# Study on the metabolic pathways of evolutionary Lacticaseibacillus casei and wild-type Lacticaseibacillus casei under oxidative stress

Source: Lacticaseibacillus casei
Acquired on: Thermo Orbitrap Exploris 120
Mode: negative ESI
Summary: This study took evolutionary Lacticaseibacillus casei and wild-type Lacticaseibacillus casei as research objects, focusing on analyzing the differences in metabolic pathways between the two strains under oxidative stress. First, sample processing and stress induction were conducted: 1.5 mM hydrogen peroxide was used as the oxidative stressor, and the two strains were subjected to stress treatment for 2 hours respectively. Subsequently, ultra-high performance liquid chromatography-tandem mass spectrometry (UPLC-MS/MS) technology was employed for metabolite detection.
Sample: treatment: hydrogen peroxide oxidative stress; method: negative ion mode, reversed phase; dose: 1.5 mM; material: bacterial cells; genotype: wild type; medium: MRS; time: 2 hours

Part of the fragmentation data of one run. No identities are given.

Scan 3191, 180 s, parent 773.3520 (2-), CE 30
peaks <- data.frame(MZ = c(185.0931, 201.1357, 550.2449, 563.2341, 585.7630, 586.2633, 663.2739, 663.7740, 764.3455, 764.8447),
  abundance = c(0.12, 0.22, 0.22, 0.16, 0.30, 0.17, 1.00, 0.62, 0.42, 0.32))

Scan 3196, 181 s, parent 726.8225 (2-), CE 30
peaks <- data.frame(MZ = c(539.2478, 560.7555, 561.2569, 589.2661, 611.7783, 654.7954, 702.8085, 711.8166, 712.3184, 1122.5159),
  abundance = c(0.34, 0.53, 0.25, 0.19, 0.17, 0.18, 0.16, 1.00, 0.66, 0.15))

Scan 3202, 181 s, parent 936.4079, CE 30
peaks <- data.frame(MZ = c(104.0476, 313.1517, 483.2211, 580.2733, 736.3270, 750.3421, 803.3683, 847.3582, 918.3928, 936.4063),
  abundance = c(0.05, 0.07, 0.05, 0.06, 0.15, 0.11, 0.05, 0.09, 0.05, 1.00))

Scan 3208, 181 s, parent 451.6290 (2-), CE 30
peaks <- data.frame(MZ = c(96.9696, 116.0718, 128.0354, 226.9470, 227.1039, 725.2605, 742.2861, 745.2374, 789.2654, 806.2794),
  abundance = c(1.00, 0.15, 0.24, 0.05, 0.11, 0.09, 0.05, 0.05, 0.10, 0.07))

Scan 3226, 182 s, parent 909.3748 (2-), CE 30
peaks <- data.frame(MZ = c(323.1362, 862.3693, 877.3767, 877.8753, 894.3713, 900.3707, 900.8680, 901.8639, 909.3687, 1255.5425),
  abundance = c(0.28, 0.12, 0.69, 0.57, 0.14, 0.13, 0.13, 0.14, 1.00, 0.12))

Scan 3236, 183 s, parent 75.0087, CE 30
peaks <- data.frame(MZ = c(47.0139, 72.9931, 75.0087),
  abundance = c(0.01, 0.02, 1.00))

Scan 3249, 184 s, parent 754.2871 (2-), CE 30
peaks <- data.frame(MZ = c(264.0995, 323.1371, 506.2265, 685.2891, 685.7849, 700.2849, 736.3755, 746.7744, 754.2798, 945.3771),
  abundance = c(0.51, 0.89, 0.88, 0.72, 0.39, 0.40, 0.39, 0.39, 1.00, 0.37))

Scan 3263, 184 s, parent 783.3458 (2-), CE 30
peaks <- data.frame(MZ = c(541.2637, 581.7618, 617.2792, 617.7814, 645.7902, 668.3001, 711.3164, 768.3412, 768.8404, 1235.5691),
  abundance = c(0.17, 0.12, 0.59, 0.34, 0.18, 0.22, 0.12, 1.00, 0.69, 0.12))

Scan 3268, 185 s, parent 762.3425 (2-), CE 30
peaks <- data.frame(MZ = c(539.2473, 596.2742, 596.7749, 610.2848, 624.7852, 647.2961, 732.2976, 738.8281, 747.3363, 747.8362),
  abundance = c(0.15, 0.57, 0.25, 0.32, 0.16, 0.20, 0.19, 0.16, 1.00, 0.62))

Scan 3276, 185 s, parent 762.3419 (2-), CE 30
peaks <- data.frame(MZ = c(596.2746, 596.7759, 597.2767, 610.2840, 611.2864, 647.7974, 738.8314, 747.3384, 747.8370, 748.3375),
  abundance = c(0.20, 0.47, 0.18, 0.31, 0.16, 0.17, 0.17, 0.16, 1.00, 0.44))

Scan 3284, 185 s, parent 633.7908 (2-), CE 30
peaks <- data.frame(MZ = c(258.1103, 533.7495, 539.2481, 560.7567, 561.2549, 596.2712, 610.2834, 624.7858, 625.2861, 633.7906),
  abundance = c(0.29, 0.25, 0.30, 0.49, 0.26, 0.24, 0.85, 0.80, 0.47, 1.00))

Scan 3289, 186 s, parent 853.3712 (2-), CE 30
peaks <- data.frame(MZ = c(364.1628, 452.2257, 506.2378, 605.3057, 662.3280, 680.3370, 681.3390, 835.3591, 836.3652, 837.3766),
  abundance = c(0.05, 0.09, 0.17, 0.05, 0.05, 1.00, 0.07, 0.97, 0.12, 0.05))

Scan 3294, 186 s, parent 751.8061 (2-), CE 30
peaks <- data.frame(MZ = c(264.0990, 323.1361, 503.2000, 597.2518, 729.7930, 730.2949, 730.7952, 751.8065, 896.3760, 1007.4075),
  abundance = c(0.17, 0.38, 0.18, 0.31, 1.00, 0.83, 0.27, 0.44, 0.28, 0.22))

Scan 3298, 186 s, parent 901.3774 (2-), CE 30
peaks <- data.frame(MZ = c(418.1725, 869.3792, 869.8771, 870.3908, 886.3699, 886.8790, 892.4067, 892.8960, 901.3813, 1255.5363),
  abundance = c(0.12, 0.62, 0.50, 0.14, 0.14, 0.13, 0.29, 0.27, 1.00, 0.12))

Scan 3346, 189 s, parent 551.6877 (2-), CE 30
peaks <- data.frame(MZ = c(116.0718, 128.0353, 172.1091, 227.1042, 707.2540, 725.2631, 771.2524, 789.2637, 942.4047, 1006.4041),
  abundance = c(0.17, 0.47, 1.00, 0.29, 0.20, 0.25, 0.28, 0.32, 0.25, 0.42))

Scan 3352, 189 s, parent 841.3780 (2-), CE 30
peaks <- data.frame(MZ = c(227.1154, 252.1356, 397.1837, 492.2075, 650.3273, 651.3304, 841.3755, 984.4069, 985.4095, 1002.4160),
  abundance = c(0.11, 0.13, 0.20, 0.13, 0.54, 0.13, 0.39, 1.00, 0.41, 0.11))

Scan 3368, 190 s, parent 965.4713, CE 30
peaks <- data.frame(MZ = c(355.1624, 385.1843, 426.1999, 483.2206, 596.3067, 667.3421, 668.3380, 837.4111, 876.4163, 965.4695),
  abundance = c(0.04, 0.03, 0.01, 0.04, 0.02, 0.05, 0.05, 0.03, 0.01, 1.00))

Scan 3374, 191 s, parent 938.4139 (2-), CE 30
peaks <- data.frame(MZ = c(508.2539, 538.2636, 595.2453, 625.2581, 907.9045, 908.3995, 908.9014, 922.9096, 923.4050, 923.9033),
  abundance = c(0.36, 0.36, 0.29, 0.80, 0.69, 0.67, 0.37, 0.72, 1.00, 0.57))

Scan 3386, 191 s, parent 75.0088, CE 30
peaks <- data.frame(MZ = c(47.0139, 72.9931, 75.0087),
  abundance = c(0.01, 0.02, 1.00))

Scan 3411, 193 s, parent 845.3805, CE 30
peaks <- data.frame(MZ = c(93.9326, 185.0931, 242.1146, 264.0989, 323.1362, 410.2043, 548.2479, 580.2737, 677.3242, 845.3793),
  abundance = c(0.05, 0.03, 0.02, 0.06, 0.02, 0.16, 0.03, 0.04, 0.08, 1.00))

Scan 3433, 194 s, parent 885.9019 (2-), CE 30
peaks <- data.frame(MZ = c(638.3157, 639.3181, 669.3278, 766.3450, 811.3640, 823.3629, 824.3590, 841.3775, 867.3857, 868.3831),
  abundance = c(0.68, 0.73, 0.55, 0.89, 0.77, 0.58, 0.55, 1.00, 0.81, 0.54))

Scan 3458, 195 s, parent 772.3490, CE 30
peaks <- data.frame(MZ = c(130.0622, 438.2351, 563.2473, 575.2473, 593.2578, 594.2611, 724.3273, 754.3375),
  abundance = c(0.04, 0.05, 0.32, 0.09, 1.00, 0.06, 0.04, 0.13))

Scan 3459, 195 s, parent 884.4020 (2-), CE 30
peaks <- data.frame(MZ = c(638.3153, 639.3192, 669.3289, 736.3350, 766.3446, 811.3661, 823.3630, 824.3523, 841.3776, 867.3848),
  abundance = c(0.54, 0.48, 0.39, 0.46, 0.68, 0.43, 0.50, 0.39, 1.00, 0.57))

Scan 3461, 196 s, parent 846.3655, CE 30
peaks <- data.frame(MZ = c(186.0884, 213.1245, 300.1314, 341.1832, 406.1729, 421.1725, 439.1833, 802.3745, 828.3530, 846.3661),
  abundance = c(0.06, 0.09, 0.21, 0.07, 0.15, 1.00, 0.07, 0.04, 0.33, 0.17))

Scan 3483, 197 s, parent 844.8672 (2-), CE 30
peaks <- data.frame(MZ = c(185.0572, 242.0785, 272.0892, 483.7117, 721.2979, 755.3883, 826.3848, 827.3897, 844.8690, 968.4373),
  abundance = c(0.45, 0.78, 0.53, 0.61, 1.00, 0.61, 0.63, 0.45, 0.98, 0.66))

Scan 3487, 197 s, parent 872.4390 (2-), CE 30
peaks <- data.frame(MZ = c(266.1148, 591.7816, 592.2827, 599.2866, 725.3434, 835.4197, 835.9216, 1184.5707, 1185.5724, 1240.6006),
  abundance = c(0.86, 0.90, 0.44, 0.39, 0.44, 0.62, 0.46, 1.00, 0.51, 0.46))

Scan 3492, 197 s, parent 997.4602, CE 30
peaks <- data.frame(MZ = c(438.2355, 495.2568, 788.3584, 800.3583, 818.3685, 819.3699, 949.4367, 979.4489),
  abundance = c(0.33, 0.06, 0.34, 0.09, 1.00, 0.07, 0.05, 0.12))

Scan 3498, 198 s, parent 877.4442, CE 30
peaks <- data.frame(MZ = c(110.0248, 185.0933, 355.1621, 452.2149, 509.2362, 536.2839, 719.3730, 788.3959, 833.4155, 877.4425),
  abundance = c(0.04, 0.06, 0.07, 0.08, 0.09, 0.02, 0.10, 0.04, 0.20, 1.00))

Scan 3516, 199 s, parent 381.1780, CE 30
peaks <- data.frame(MZ = c(116.0717, 127.0513, 153.0669, 167.0462, 183.1140, 213.1245, 227.1402, 240.1360, 264.0989, 381.1755),
  abundance = c(0.17, 0.09, 0.08, 0.18, 0.16, 0.73, 0.06, 0.04, 0.23, 1.00))

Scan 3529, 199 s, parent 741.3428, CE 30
peaks <- data.frame(MZ = c(341.1837, 469.2027, 511.2521, 566.2224, 626.3385, 679.3031, 697.3159, 698.3171, 723.3483, 741.3486),
  abundance = c(0.14, 0.06, 0.24, 0.13, 0.09, 0.06, 1.00, 0.07, 0.08, 0.51))

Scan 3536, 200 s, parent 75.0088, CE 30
peaks <- data.frame(MZ = c(72.9931, 75.0087),
  abundance = c(0.02, 1.00))

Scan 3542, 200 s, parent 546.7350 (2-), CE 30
peaks <- data.frame(MZ = c(127.0513, 128.0354, 227.1403, 238.0834, 255.1096, 354.1540, 418.1837, 466.2312, 692.2894, 709.3182),
  abundance = c(0.37, 0.39, 0.45, 1.00, 0.35, 0.33, 0.46, 0.48, 0.69, 0.46))

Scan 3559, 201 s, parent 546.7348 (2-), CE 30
peaks <- data.frame(MZ = c(127.0513, 128.0353, 227.1403, 238.0831, 255.1099, 354.1540, 418.1840, 466.2310, 692.2899, 709.3173),
  abundance = c(0.39, 0.35, 0.38, 1.00, 0.28, 0.30, 0.35, 0.31, 0.78, 0.36))

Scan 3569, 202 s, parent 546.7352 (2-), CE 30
peaks <- data.frame(MZ = c(127.0515, 128.0354, 227.1401, 238.0833, 348.1306, 418.1833, 466.2301, 692.2888, 693.2865, 709.3198),
  abundance = c(0.26, 0.36, 0.32, 1.00, 0.21, 0.21, 0.29, 0.72, 0.20, 0.22))

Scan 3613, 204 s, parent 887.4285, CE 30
peaks <- data.frame(MZ = c(110.0248, 258.1097, 370.2098, 375.1668, 441.2473, 575.2468, 646.2864, 687.3472, 703.3138, 887.4266),
  abundance = c(0.05, 0.05, 0.03, 0.04, 0.03, 0.13, 0.04, 0.16, 0.03, 1.00))

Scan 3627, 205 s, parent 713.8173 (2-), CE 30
peaks <- data.frame(MZ = c(333.1202, 351.1306, 528.2446, 528.7463, 575.2467, 632.2675, 913.4057, 914.4081, 1265.5452, 1266.5487),
  abundance = c(0.36, 0.78, 0.36, 0.16, 0.15, 0.17, 1.00, 0.36, 0.58, 0.35))

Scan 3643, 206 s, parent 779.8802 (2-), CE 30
peaks <- data.frame(MZ = c(266.1145, 283.1412, 591.7817, 592.2830, 619.7949, 620.2949, 1184.5703, 1185.5723, 1240.5967, 1241.5938),
  abundance = c(0.64, 0.57, 1.00, 0.58, 0.38, 0.21, 0.87, 0.44, 0.49, 0.25))

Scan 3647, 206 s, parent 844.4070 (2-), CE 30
peaks <- data.frame(MZ = c(577.2865, 577.7878, 732.8486, 733.3495, 754.8613, 755.3616, 835.4013, 835.9023, 844.4047, 930.5053),
  abundance = c(0.71, 0.29, 0.69, 0.50, 1.00, 0.66, 0.22, 0.22, 0.22, 0.21))

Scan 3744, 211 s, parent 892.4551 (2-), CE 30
peaks <- data.frame(MZ = c(452.2514, 833.4537, 834.4549, 851.4633, 852.4656, 883.4498, 883.9480, 884.4478, 915.4332, 916.4360),
  abundance = c(0.17, 0.30, 0.15, 0.68, 0.27, 0.31, 0.27, 0.14, 1.00, 0.46))

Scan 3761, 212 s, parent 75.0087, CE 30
peaks <- data.frame(MZ = c(47.0137, 72.9930, 75.0087),
  abundance = c(0.01, 0.02, 1.00))

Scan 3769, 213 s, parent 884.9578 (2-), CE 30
peaks <- data.frame(MZ = c(452.2510, 833.4529, 834.4542, 851.4627, 852.4658, 875.4524, 875.9501, 876.4490, 899.4380, 900.4405),
  abundance = c(0.18, 0.28, 0.13, 0.66, 0.29, 0.29, 0.29, 0.16, 1.00, 0.43))

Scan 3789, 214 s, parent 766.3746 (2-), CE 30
peaks <- data.frame(MZ = c(186.0883, 664.3165, 693.8542, 694.3584, 713.8540, 766.3758, 1201.6188, 1202.6194, 1418.7355, 1419.7224),
  abundance = c(0.82, 0.20, 0.20, 0.19, 0.17, 1.00, 0.26, 0.17, 0.32, 0.20))

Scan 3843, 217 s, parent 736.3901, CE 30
peaks <- data.frame(MZ = c(114.0560, 308.1730, 324.1935, 457.2951, 483.2730, 501.2829, 574.3352, 616.3463, 617.3502, 646.3575),
  abundance = c(0.07, 0.07, 0.05, 0.09, 0.07, 0.52, 0.07, 1.00, 0.08, 0.05))

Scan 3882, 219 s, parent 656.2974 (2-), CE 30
peaks <- data.frame(MZ = c(161.0457, 552.2674, 552.7700, 633.2949, 633.7939, 973.5018, 1087.5342, 1105.5435, 1106.5465, 1267.5933),
  abundance = c(0.14, 0.26, 0.13, 0.20, 0.12, 0.18, 0.10, 1.00, 0.52, 0.11))

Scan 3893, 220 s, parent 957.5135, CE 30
peaks <- data.frame(MZ = c(128.0357, 158.9276, 176.9362, 189.8392, 372.7615, 646.4675, 927.4299, 939.4103),
  abundance = c(1.00, 0.48, 0.90, 0.55, 0.50, 0.54, 0.88, 0.76))

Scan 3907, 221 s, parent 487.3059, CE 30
peaks <- data.frame(MZ = c(96.0088, 127.0515, 128.0353, 130.0874, 180.1039, 224.1049, 241.1212, 451.3260, 452.2047, 487.3054),
  abundance = c(0.13, 0.17, 0.35, 0.12, 0.31, 0.13, 0.15, 0.25, 0.25, 1.00))

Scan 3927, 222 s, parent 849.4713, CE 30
peaks <- data.frame(MZ = c(131.0713),
  abundance = c(1.00))

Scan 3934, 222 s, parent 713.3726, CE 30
peaks <- data.frame(MZ = c(324.1925, 517.2654, 520.3143, 534.2930, 550.3248, 551.3196, 575.3195, 593.3301, 594.3336, 623.3406),
  abundance = c(0.09, 0.05, 0.07, 0.18, 0.07, 0.15, 0.08, 1.00, 0.07, 0.08))

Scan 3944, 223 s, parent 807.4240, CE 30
peaks <- data.frame(MZ = c(89.0247, 96.9696, 227.1386, 439.2211, 771.3406, 772.4233, 790.3266),
  abundance = c(1.00, 0.50, 0.60, 0.47, 0.65, 0.96, 0.56))

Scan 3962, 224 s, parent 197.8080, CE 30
peaks <- data.frame(MZ = c(160.8421, 162.8391, 197.8079),
  abundance = c(0.30, 0.73, 1.00))

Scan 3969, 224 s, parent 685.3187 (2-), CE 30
peaks <- data.frame(MZ = c(227.1402, 228.1436, 232.1085, 324.1550, 526.3143, 570.3049, 571.3079, 602.2718, 649.3210, 1205.5599),
  abundance = c(1.00, 0.10, 0.08, 0.19, 0.27, 0.44, 0.11, 0.09, 0.18, 0.07))

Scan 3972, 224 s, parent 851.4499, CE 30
peaks <- data.frame(MZ = c(89.0243, 128.0358, 226.9544, 292.1761, 689.4226, 746.7680, 761.4443, 791.3666),
  abundance = c(0.99, 0.80, 1.00, 0.44, 0.83, 0.44, 0.70, 0.48))

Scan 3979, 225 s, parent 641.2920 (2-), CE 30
peaks <- data.frame(MZ = c(221.0677, 486.2474, 552.2678, 552.7698, 623.2985, 973.5007, 974.5037, 975.5024, 1237.5837, 1238.5854),
  abundance = c(0.05, 0.05, 1.00, 0.55, 0.05, 0.79, 0.36, 0.04, 0.28, 0.15))

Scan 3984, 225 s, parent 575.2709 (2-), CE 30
peaks <- data.frame(MZ = c(161.0455, 371.1337, 471.2440, 527.2264, 552.2676, 552.7757, 811.4502, 943.4910, 944.4927, 1105.5455),
  abundance = c(0.15, 0.15, 0.16, 0.34, 0.20, 0.12, 0.12, 1.00, 0.50, 0.23))

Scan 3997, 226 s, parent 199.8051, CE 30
peaks <- data.frame(MZ = c(156.1034, 162.8392, 164.8362, 199.8050),
  abundance = c(0.04, 0.57, 0.50, 1.00))

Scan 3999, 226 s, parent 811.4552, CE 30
peaks <- data.frame(MZ = c(242.1143, 438.2357, 650.3892, 692.3990, 722.4042),
  abundance = c(0.08, 0.08, 0.06, 1.00, 0.06))

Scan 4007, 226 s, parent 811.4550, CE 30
peaks <- data.frame(MZ = c(242.1146, 438.2359, 650.3907, 692.3989, 693.4031, 722.4094),
  abundance = c(0.08, 0.08, 0.08, 1.00, 0.07, 0.07))

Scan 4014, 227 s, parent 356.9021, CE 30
peaks <- data.frame(MZ = c(127.8703, 129.8673, 130.0874, 162.8388, 164.8362, 225.1609, 312.2657),
  abundance = c(0.39, 0.20, 0.38, 0.05, 1.00, 0.08, 0.12))

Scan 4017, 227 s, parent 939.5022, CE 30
peaks <- data.frame(MZ = c(139.9236, 168.9512, 432.4060, 502.3747),
  abundance = c(0.81, 0.78, 0.77, 1.00))

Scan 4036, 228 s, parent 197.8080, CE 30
peaks <- data.frame(MZ = c(160.8422, 162.8392, 197.8080),
  abundance = c(0.27, 0.74, 1.00))

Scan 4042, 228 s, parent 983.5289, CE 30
peaks <- data.frame(MZ = c(188.8577, 226.9423, 226.9655),
  abundance = c(0.37, 1.00, 0.41))

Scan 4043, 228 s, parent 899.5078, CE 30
peaks <- data.frame(MZ = c(147.8954, 226.9362, 226.9601, 324.1537, 649.3145),
  abundance = c(0.49, 0.62, 1.00, 0.58, 0.56))

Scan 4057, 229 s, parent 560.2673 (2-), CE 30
peaks <- data.frame(MZ = c(128.0353, 131.0349, 241.1192, 261.0870, 471.2418, 471.7431, 811.4490, 812.4534, 1075.5336, 1076.5367),
  abundance = c(0.50, 0.27, 0.38, 0.17, 1.00, 0.52, 0.65, 0.26, 0.44, 0.24))

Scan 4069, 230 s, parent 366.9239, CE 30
peaks <- data.frame(MZ = c(125.8733, 160.8422),
  abundance = c(0.31, 1.00))

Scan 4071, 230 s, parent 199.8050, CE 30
peaks <- data.frame(MZ = c(162.8391, 164.8361, 199.8050),
  abundance = c(0.55, 0.50, 1.00))

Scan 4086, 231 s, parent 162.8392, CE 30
peaks <- data.frame(MZ = c(59.0138, 73.0294, 74.0327, 91.0554, 118.9924, 119.0503, 162.8390),
  abundance = c(0.01, 0.01, 0.01, 0.02, 0.01, 0.01, 1.00))

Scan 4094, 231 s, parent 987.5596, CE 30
peaks <- data.frame(MZ = c(154.2016, 390.7258, 867.4393, 932.9277),
  abundance = c(0.84, 0.89, 1.00, 0.85))

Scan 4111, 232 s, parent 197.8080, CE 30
peaks <- data.frame(MZ = c(160.8422, 162.8391, 197.8079),
  abundance = c(0.27, 0.71, 1.00))

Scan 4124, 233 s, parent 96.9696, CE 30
peaks <- data.frame(MZ = c(78.9590, 96.9697),
  abundance = c(0.85, 1.00))

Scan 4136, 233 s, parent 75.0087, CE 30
peaks <- data.frame(MZ = c(72.9931, 75.0087),
  abundance = c(0.02, 1.00))

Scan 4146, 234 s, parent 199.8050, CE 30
peaks <- data.frame(MZ = c(156.1030, 162.8391, 164.8361, 199.8049),
  abundance = c(0.03, 0.50, 0.47, 1.00))

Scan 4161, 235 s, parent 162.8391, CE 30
peaks <- data.frame(MZ = c(59.0138, 73.0295, 74.0327, 91.0552, 118.9926, 119.0502, 162.8391),
  abundance = c(0.01, 0.01, 0.01, 0.02, 0.01, 0.01, 1.00))

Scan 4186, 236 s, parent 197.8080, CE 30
peaks <- data.frame(MZ = c(160.8422, 162.8391, 197.8080),
  abundance = c(0.28, 0.76, 1.00))

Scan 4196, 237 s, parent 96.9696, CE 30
peaks <- data.frame(MZ = c(78.9590, 96.9695),
  abundance = c(0.89, 1.00))

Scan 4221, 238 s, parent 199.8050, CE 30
peaks <- data.frame(MZ = c(125.8733, 156.1029, 162.8391, 164.8361, 199.8049),
  abundance = c(0.04, 0.06, 0.52, 0.48, 1.00))

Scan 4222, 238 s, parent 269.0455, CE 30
peaks <- data.frame(MZ = c(89.0242, 119.0557, 269.0454),
  abundance = c(0.01, 0.01, 1.00))

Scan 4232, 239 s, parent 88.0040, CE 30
peaks <- data.frame(MZ = c(41.0032, 41.9354, 43.0189, 44.0141, 88.0039),
  abundance = c(0.08, 0.04, 1.00, 0.09, 0.66))

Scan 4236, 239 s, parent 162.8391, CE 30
peaks <- data.frame(MZ = c(59.0139, 73.0295, 74.0328, 91.0553, 118.9927, 119.0504, 162.8392),
  abundance = c(0.01, 0.01, 0.01, 0.02, 0.01, 0.03, 1.00))

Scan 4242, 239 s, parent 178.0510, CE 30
peaks <- data.frame(MZ = c(41.0033, 59.0137, 71.0138, 89.0244, 92.0505, 134.0611, 136.0404, 141.8687, 178.0509),
  abundance = c(0.14, 0.14, 0.05, 0.08, 0.52, 1.00, 0.39, 0.05, 0.68))

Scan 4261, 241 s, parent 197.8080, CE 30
peaks <- data.frame(MZ = c(160.8422, 162.8392, 197.8080),
  abundance = c(0.27, 0.72, 1.00))

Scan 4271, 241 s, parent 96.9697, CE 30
peaks <- data.frame(MZ = c(78.9590, 96.9695),
  abundance = c(0.90, 1.00))

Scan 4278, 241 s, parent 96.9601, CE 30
peaks <- data.frame(MZ = c(78.9590, 96.9603),
  abundance = c(0.72, 1.00))

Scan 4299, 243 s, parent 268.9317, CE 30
peaks <- data.frame(MZ = c(141.8681, 159.8792),
  abundance = c(1.00, 0.04))

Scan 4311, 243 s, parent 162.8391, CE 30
peaks <- data.frame(MZ = c(59.0138, 73.0295, 74.0329, 91.0553, 118.9925, 119.0503, 162.8392),
  abundance = c(0.01, 0.02, 0.01, 0.02, 0.01, 0.03, 1.00))

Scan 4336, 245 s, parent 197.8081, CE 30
peaks <- data.frame(MZ = c(160.8422, 162.8392, 197.8081),
  abundance = c(0.28, 0.74, 1.00))

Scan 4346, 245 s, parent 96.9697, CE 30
peaks <- data.frame(MZ = c(78.9590, 96.9695),
  abundance = c(0.84, 1.00))

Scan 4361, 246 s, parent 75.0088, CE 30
peaks <- data.frame(MZ = c(72.9931, 75.0087),
  abundance = c(0.02, 1.00))

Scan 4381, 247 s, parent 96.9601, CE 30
peaks <- data.frame(MZ = c(78.9590, 96.9601),
  abundance = c(0.79, 1.00))

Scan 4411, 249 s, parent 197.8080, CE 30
peaks <- data.frame(MZ = c(160.8422, 162.8391, 197.8080),
  abundance = c(0.26, 0.73, 1.00))

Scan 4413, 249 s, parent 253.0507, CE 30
peaks <- data.frame(MZ = c(252.9812, 252.9950, 253.0503, 253.1202),
  abundance = c(0.01, 0.01, 1.00, 0.01))

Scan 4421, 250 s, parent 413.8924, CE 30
peaks <- data.frame(MZ = c(160.8421),
  abundance = c(1.00))

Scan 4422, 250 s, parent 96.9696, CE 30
peaks <- data.frame(MZ = c(78.9590, 96.9697),
  abundance = c(0.87, 1.00))

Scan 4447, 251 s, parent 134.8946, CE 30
peaks <- data.frame(MZ = c(72.0400, 75.0085, 92.0253, 105.9736, 134.8946),
  abundance = c(0.01, 0.01, 0.02, 0.01, 1.00))

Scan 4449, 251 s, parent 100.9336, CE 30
peaks <- data.frame(MZ = c(55.0188, 57.0344, 59.0137, 73.0295, 100.9336),
  abundance = c(0.04, 0.09, 0.13, 0.41, 1.00))

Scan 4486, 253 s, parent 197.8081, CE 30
peaks <- data.frame(MZ = c(160.8422, 162.8392, 197.8080),
  abundance = c(0.27, 0.72, 1.00))

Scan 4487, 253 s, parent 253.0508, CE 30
peaks <- data.frame(MZ = c(217.8497, 253.0506),
  abundance = c(0.01, 1.00))

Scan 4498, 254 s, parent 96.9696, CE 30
peaks <- data.frame(MZ = c(78.9590, 96.9698),
  abundance = c(0.92, 1.00))

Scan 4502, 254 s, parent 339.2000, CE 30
peaks <- data.frame(MZ = c(145.1764, 161.0525, 168.8465, 339.1996),
  abundance = c(0.01, 0.01, 0.01, 1.00))

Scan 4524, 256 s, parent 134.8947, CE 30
peaks <- data.frame(MZ = c(71.9552, 75.0085, 92.0254, 99.9260, 134.8947),
  abundance = c(0.01, 0.01, 0.01, 0.01, 1.00))

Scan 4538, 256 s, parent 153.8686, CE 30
peaks <- data.frame(MZ = c(72.9925, 112.0401, 153.8686),
  abundance = c(0.01, 0.02, 1.00))
